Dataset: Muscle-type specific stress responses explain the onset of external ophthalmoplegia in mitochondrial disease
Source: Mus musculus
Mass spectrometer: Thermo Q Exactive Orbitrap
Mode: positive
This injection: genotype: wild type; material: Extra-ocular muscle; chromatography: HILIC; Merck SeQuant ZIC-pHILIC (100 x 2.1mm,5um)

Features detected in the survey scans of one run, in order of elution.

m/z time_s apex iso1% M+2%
241.113 609 5.5e5 - -
96.068 609 2.6e5 - -
241.031 609 2.2e5 - -
205.144 609 1.9e5 - -
231.098 609 1.6e5 - -
407.170 609 1.2e5 - -
128.057 609 9.9e4 - -
320.102 609 9.7e4 - -
223.119 609 9.4e4 - -
72.044 609 8.5e4 - -
256.093 610 4.9e5 - -
166.086 610 4.6e5 - -
279.086 610 3.5e5 - -
95.060 610 3.2e5 - -
132.066 610 2.5e5 - -
60.045 610 1.7e5 - -
142.123 610 1.2e5 - -
166.107 610 1.1e5 - -
503.233 610 1.1e5 - -
208.133 610 9.3e4 - -
141.582 610 9.1e4 - -
481.252 611 1.7e6 22 -
197.140 611 1.5e6 8 -
168.113 611 6.2e5 - -
263.111 611 6.0e5 15 -
224.103 611 5.0e5 - -
189.087 611 3.8e5 - -
124.087 611 3.4e5 - -
153.066 611 2.8e5 - -
60.281 611 2.2e5 - -
109.076 611 1.9e5 - -
60.058 611 1.6e5 - -
254.139 611 1.5e5 - -
126.103 611 1.5e5 - -
194.092 611 1.4e5 - -
384.150 611 9.5e4 - -
121.570 612 4.6e5 - -
117.066 612 3.6e5 - -
180.113 612 1.9e5 - -
434.206 612 1.4e5 - -
174.113 612 1.2e5 - -
239.128 612 1.0e5 - -
56.050 613 3.3e5 - -
109.076 614 1.5e5 - -
179.129 614 1.1e5 - -
454.212 614 9.3e4 - -
176.128 616 1.8e6 8 -
134.081 616 8.6e5 - -
188.103 616 4.6e5 - -
120.060 616 1.8e5 - -
171.065 616 1.7e5 - -
189.076 616 1.6e5 - -
206.102 616 1.5e5 - -
163.071 616 9.3e4 - -
186.113 616 9.0e4 - -
366.144 617 3.3e5 - -
331.153 617 2.2e5 - -
142.086 617 1.4e5 - -
157.170 617 9.3e4 - -
205.118 618 6.2e5 - -
131.162 618 2.2e5 - -
491.158 618 1.3e5 - -
162.076 618 1.1e5 - -
441.155 618 1.0e5 - -
203.223 618 9.2e4 - -
159.076 619 3.6e5 - -
487.279 619 2.7e5 - -
219.109 619 1.9e5 - -
215.094 619 1.6e5 - -
247.129 619 1.3e5 - -
198.097 619 1.1e5 - -
114.091 620 2.2e5 - -
496.112 620 1.6e5 - -
337.079 620 1.3e5 - -
161.092 620 1.3e5 - -
371.097 620 1.0e5 - -
239.123 620 1.0e5 - -
413.997 620 9.2e4 - -
191.103 621 1.2e6 7 -
108.011 621 6.9e5 - -
56.050 621 5.5e5 - -
122.070 621 2.8e5 - -
187.108 621 2.6e5 - -
103.058 621 2.1e5 - -
174.076 621 2.0e5 - -
115.123 621 1.8e5 - -
120.102 621 1.8e5 - -
117.102 621 1.6e5 - -
309.129 621 1.4e5 - -
204.098 621 1.3e5 - -
284.066 621 9.9e4 - -
306.264 621 9.3e4 - -
88.076 623 9.6e5 - -
146.980 623 5.1e5 - -
112.087 623 3.7e5 - -
138.600 623 3.7e5 - -
97.040 623 3.5e5 - -
146.081 623 3.0e5 - -
233.113 623 2.7e5 - -
139.123 623 2.6e5 - -
